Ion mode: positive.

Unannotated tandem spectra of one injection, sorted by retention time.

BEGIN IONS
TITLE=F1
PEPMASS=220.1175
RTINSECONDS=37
75.024 8
85.066 17
90.057 17
91.049 14
98.972 26
129.988 11
158.083 10
159.065 6
173.130 18
177.001 7
184.098 12
185.103 15
190.986 19
202.107 21
210.065 8
220.119 100
END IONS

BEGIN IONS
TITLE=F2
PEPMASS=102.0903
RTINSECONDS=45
79.018 13
85.029 8
87.002 14
88.023 11
102.090 100
END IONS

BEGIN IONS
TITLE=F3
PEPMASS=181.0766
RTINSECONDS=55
88.950 39
98.971 39
116.984 41
124.046 98
124.075 51
131.974 39
133.979 43
136.952 65
139.961 35
159.970 100
163.140 24
167.026 94
END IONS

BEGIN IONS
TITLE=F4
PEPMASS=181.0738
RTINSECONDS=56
97.970 7
121.102 4
123.039 7
123.116 4
124.027 6
124.054 11
131.974 4
141.959 12
142.060 6
143.054 5
150.011 6
153.010 6
177.980 3
181.071 100
END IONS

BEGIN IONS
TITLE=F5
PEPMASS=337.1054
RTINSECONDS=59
102.092 6
103.035 8
156.040 5
168.036 3
179.045 8
181.124 7
209.133 8
215.067 9
216.015 7
254.129 10
258.085 9
331.234 5
335.135 4
335.191 13
337.103 100
END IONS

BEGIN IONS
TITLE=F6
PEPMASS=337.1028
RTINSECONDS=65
81.077 3
116.985 5
120.080 6
155.061 7
167.024 7
185.063 4
205.058 7
210.111 5
227.977 3
231.917 5
233.091 3
248.940 4
249.064 5
277.036 4
277.770 4
291.172 3
292.124 6
296.029 5
302.075 6
312.943 4
318.041 6
318.307 4
335.222 5
335.275 4
337.105 100
END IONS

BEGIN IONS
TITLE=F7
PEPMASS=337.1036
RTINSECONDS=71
105.040 8
202.048 8
209.963 8
241.119 6
255.183 7
256.904 7
277.174 9
293.056 6
300.876 9
335.242 8
337.104 100
END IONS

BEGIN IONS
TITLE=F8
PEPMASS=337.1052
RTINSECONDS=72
161.015 8
187.071 7
200.094 7
216.046 9
288.080 6
322.164 5
337.107 100
END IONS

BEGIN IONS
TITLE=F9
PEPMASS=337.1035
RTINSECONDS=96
134.006 76
196.936 93
214.994 59
239.011 59
256.042 93
264.957 72
277.034 52
277.164 100
291.115 59
313.206 66
314.145 62
318.083 55
335.222 55
END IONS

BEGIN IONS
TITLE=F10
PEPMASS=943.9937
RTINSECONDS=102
226.911 9
246.100 6
301.183 6
304.096 7
368.914 6
441.864 7
473.134 8
498.472 7
509.744 5
556.032 7
585.013 10
657.976 8
662.962 6
665.480 6
682.103 4
734.840 7
748.924 5
750.457 5
768.908 6
878.152 8
943.988 100
END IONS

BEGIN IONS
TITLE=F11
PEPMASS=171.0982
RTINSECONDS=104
88.992 7
101.056 7
102.019 7
131.934 6
148.975 5
167.015 4
171.101 100
END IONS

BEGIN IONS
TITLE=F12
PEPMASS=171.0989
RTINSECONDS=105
84.957 10
98.975 9
111.092 10
128.045 15
147.045 13
149.000 21
171.099 100
END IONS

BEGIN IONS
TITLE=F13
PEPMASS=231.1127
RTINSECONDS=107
87.045 10
111.071 9
111.971 9
115.078 10
129.062 7
130.064 7
143.076 9
145.018 7
148.058 10
154.066 10
158.098 90
159.099 17
166.057 9
168.083 21
187.928 6
188.070 50
195.138 8
196.077 7
204.059 4
214.084 77
215.107 8
223.080 6
231.115 100
END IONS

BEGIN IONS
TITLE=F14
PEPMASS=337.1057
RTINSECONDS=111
171.041 6
181.099 4
198.019 8
207.116 7
224.085 7
245.016 6
260.089 7
271.123 4
274.034 6
291.052 5
311.895 4
335.163 6
337.106 100
END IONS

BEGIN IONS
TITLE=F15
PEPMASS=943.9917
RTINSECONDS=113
134.021 7
219.951 8
349.061 9
407.043 6
415.857 6
433.933 14
506.866 9
521.986 7
644.019 9
657.919 5
691.357 11
692.863 6
705.924 10
772.751 12
795.883 7
828.628 11
861.695 5
910.857 7
943.989 100
END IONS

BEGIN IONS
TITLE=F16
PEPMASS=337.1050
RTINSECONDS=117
211.135 9
218.852 8
231.098 9
233.024 6
233.095 10
234.123 7
239.020 9
255.138 5
275.154 6
276.017 8
278.146 16
279.035 6
283.149 4
308.914 8
320.139 9
331.217 5
335.178 21
337.106 100
END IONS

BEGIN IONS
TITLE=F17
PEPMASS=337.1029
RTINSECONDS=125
86.055 3
191.117 6
229.009 5
235.948 5
256.089 3
259.872 3
278.019 3
291.116 10
292.116 6
295.978 7
308.910 5
321.175 11
322.250 5
335.124 6
337.103 100
END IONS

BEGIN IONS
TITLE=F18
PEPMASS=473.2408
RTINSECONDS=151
89.105 9
97.074 10
107.045 10
114.097 14
121.072 10
144.088 12
149.053 14
150.060 10
160.107 11
163.077 17
169.062 10
177.049 11
191.073 10
211.103 11
223.075 14
241.072 18
255.094 16
256.102 18
260.112 10
270.125 9
279.140 20
290.144 10
297.111 29
404.207 10
406.186 10
421.370 10
471.220 13
473.240 100
END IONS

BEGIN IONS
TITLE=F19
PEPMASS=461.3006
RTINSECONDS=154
82.065 13
84.079 47
110.059 7
123.056 6
133.073 7
147.094 8
177.037 9
181.094 7
202.058 8
208.123 6
213.062 7
216.093 7
218.087 7
235.093 9
252.083 6
273.173 9
278.072 8
282.153 6
323.156 8
359.731 7
365.134 8
380.237 8
397.271 8
398.282 8
400.153 8
440.137 7
459.287 59
461.299 100
END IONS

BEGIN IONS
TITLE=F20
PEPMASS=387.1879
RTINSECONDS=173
91.057 5
124.039 6
141.058 5
148.074 11
154.086 6
155.087 10
169.060 7
173.129 7
197.127 6
244.099 6
247.063 8
252.149 6
255.065 5
257.081 11
261.094 8
270.114 5
283.200 5
287.177 5
314.165 6
322.208 5
325.098 5
326.113 7
336.164 6
349.122 12
366.698 7
368.336 6
376.248 8
387.192 100
END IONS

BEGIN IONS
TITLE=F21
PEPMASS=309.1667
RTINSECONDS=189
80.955 6
81.072 6
83.085 5
120.033 6
121.098 9
131.980 7
141.053 5
173.125 6
177.087 7
235.054 5
235.099 6
247.196 5
251.126 5
255.149 5
265.035 4
265.151 5
274.090 5
274.184 5
275.122 4
281.827 4
285.076 6
286.109 4
289.217 4
293.138 8
297.109 6
305.132 9
307.183 4
309.164 100
END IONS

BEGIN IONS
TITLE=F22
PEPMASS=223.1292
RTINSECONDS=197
97.101 13
141.019 15
165.143 12
167.135 11
174.050 9
177.053 12
177.124 11
179.076 11
195.078 11
200.968 10
204.103 24
205.099 9
207.140 10
214.108 14
223.130 100
END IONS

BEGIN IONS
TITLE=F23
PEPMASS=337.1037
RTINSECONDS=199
81.068 5
83.084 5
109.094 5
143.110 9
181.068 5
189.161 5
211.055 5
229.204 6
242.138 7
261.206 9
262.112 6
263.127 7
264.206 5
267.076 6
274.163 9
275.116 17
277.129 6
278.108 4
280.073 5
288.062 6
302.001 3
316.104 7
335.170 4
335.218 7
337.106 100
END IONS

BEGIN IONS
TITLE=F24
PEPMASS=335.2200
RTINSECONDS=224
133.061 4
181.083 3
216.067 5
227.117 4
237.172 4
292.116 3
333.194 6
335.219 100
END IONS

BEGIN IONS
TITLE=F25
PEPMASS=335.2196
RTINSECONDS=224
193.088 1
196.141 1
200.090 1
218.088 1
223.158 1
233.151 1
235.030 1
242.042 1
245.154 1
247.088 1
249.132 1
257.230 1
258.144 1
277.136 1
286.856 1
287.111 1
305.099 1
305.185 1
309.131 1
311.036 1
314.671 1
317.168 1
329.092 1
331.941 1
332.686 1
333.171 1
333.212 4
335.219 100
END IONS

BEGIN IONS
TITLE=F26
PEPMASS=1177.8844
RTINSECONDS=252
247.169 5
339.270 7
357.278 100
358.280 17
359.284 4
375.288 6
785.595 26
786.593 14
787.600 4
END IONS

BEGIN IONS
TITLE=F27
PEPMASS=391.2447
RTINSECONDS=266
133.024 3
179.181 2
191.021 2
192.072 3
211.043 3
215.130 2
257.138 4
267.104 2
273.108 3
277.221 2
301.092 2
309.871 2
330.142 2
337.121 2
347.837 4
351.181 7
367.138 3
371.694 2
372.050 3
373.122 2
383.714 3
389.665 2
391.245 100
END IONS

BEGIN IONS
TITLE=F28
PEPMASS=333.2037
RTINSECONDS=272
79.056 16
95.090 19
109.090 16
121.099 25
133.058 35
145.100 16
149.060 12
151.069 15
152.072 15
207.099 100
208.107 29
217.074 12
227.055 12
235.171 13
241.115 13
243.175 13
247.151 19
257.187 28
261.134 13
275.204 13
287.159 45
292.174 14
292.223 20
304.008 11
313.170 16
315.194 12
331.156 18
333.208 50
END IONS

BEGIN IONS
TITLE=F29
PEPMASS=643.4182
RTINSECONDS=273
117.037 5
133.063 7
150.067 6
165.091 5
172.089 6
206.128 25
207.099 48
209.079 6
218.125 6
226.070 6
235.128 9
237.104 9
238.117 9
245.048 5
247.133 15
269.101 13
287.120 12
287.185 11
315.194 17
316.200 13
331.150 7
332.202 9
333.134 6
333.204 100
334.210 17
349.165 18
367.207 6
368.183 6
END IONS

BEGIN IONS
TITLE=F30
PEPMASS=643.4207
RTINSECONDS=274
207.098 26
210.017 12
217.994 8
219.142 11
220.104 10
235.111 8
247.129 59
253.067 11
258.108 9
259.085 17
275.211 9
287.111 19
287.161 23
301.030 12
316.201 14
332.165 10
333.204 100
333.243 16
334.204 24
335.214 17
337.101 9
349.168 17
354.157 10
367.182 26
368.175 9
386.170 11
471.782 12
543.314 18
END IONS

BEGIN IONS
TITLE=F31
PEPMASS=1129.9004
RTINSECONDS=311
135.115 6
149.130 9
163.150 10
177.163 9
195.135 8
223.165 5
249.186 7
263.199 8
277.213 6
341.280 14
359.293 100
360.297 28
361.301 5
699.572 6
735.603 8
736.603 6
753.604 8
754.601 6
END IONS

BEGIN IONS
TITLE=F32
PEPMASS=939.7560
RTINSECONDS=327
321.211 24
322.214 5
339.219 96
340.225 19
341.218 7
343.215 8
345.236 11
357.234 65
358.236 25
375.243 38
639.487 100
640.488 37
641.497 14
END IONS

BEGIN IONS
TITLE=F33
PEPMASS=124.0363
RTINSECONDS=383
123.084 11
124.038 77
124.085 100
END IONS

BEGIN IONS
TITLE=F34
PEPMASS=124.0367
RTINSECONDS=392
84.047 18
115.966 21
116.970 18
124.035 100
END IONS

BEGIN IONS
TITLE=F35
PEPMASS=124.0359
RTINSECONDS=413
116.968 8
124.035 100
END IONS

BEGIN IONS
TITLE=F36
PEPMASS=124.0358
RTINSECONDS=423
124.040 21
124.089 100
END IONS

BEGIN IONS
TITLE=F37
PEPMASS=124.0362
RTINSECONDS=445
98.008 28
124.038 100
END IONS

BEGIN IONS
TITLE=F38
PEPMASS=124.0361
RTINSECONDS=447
115.960 17
122.082 34
124.036 100
END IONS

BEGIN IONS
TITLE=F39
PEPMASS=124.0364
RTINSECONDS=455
119.012 20
124.037 100
END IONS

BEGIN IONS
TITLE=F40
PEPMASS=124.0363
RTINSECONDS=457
83.061 13
124.036 100
END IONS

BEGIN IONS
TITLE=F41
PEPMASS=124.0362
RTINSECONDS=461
83.062 50
124.037 100
END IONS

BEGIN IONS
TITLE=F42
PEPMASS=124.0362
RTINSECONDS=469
107.061 67
124.039 100
END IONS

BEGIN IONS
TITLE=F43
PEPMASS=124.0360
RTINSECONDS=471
83.061 37
124.038 100
END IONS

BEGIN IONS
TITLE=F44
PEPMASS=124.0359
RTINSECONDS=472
123.059 8
123.093 13
124.039 28
124.086 100
END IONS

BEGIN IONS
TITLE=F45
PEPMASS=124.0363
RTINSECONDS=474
83.060 25
124.036 100
END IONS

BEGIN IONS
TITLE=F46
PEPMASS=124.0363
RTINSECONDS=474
105.041 16
124.038 100
END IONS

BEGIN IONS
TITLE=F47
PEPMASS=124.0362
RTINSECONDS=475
83.057 39
124.037 100
END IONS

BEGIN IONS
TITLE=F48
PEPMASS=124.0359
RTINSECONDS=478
82.065 33
97.058 23
97.134 30
124.038 100
END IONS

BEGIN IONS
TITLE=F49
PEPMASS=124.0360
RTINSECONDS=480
83.059 82
124.035 100
END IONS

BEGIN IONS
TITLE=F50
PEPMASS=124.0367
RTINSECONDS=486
123.051 5
123.081 12
123.967 6
124.034 17
124.085 100
END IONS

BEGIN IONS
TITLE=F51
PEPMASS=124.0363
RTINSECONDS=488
82.947 39
83.062 29
89.004 36
112.033 38
124.038 100
END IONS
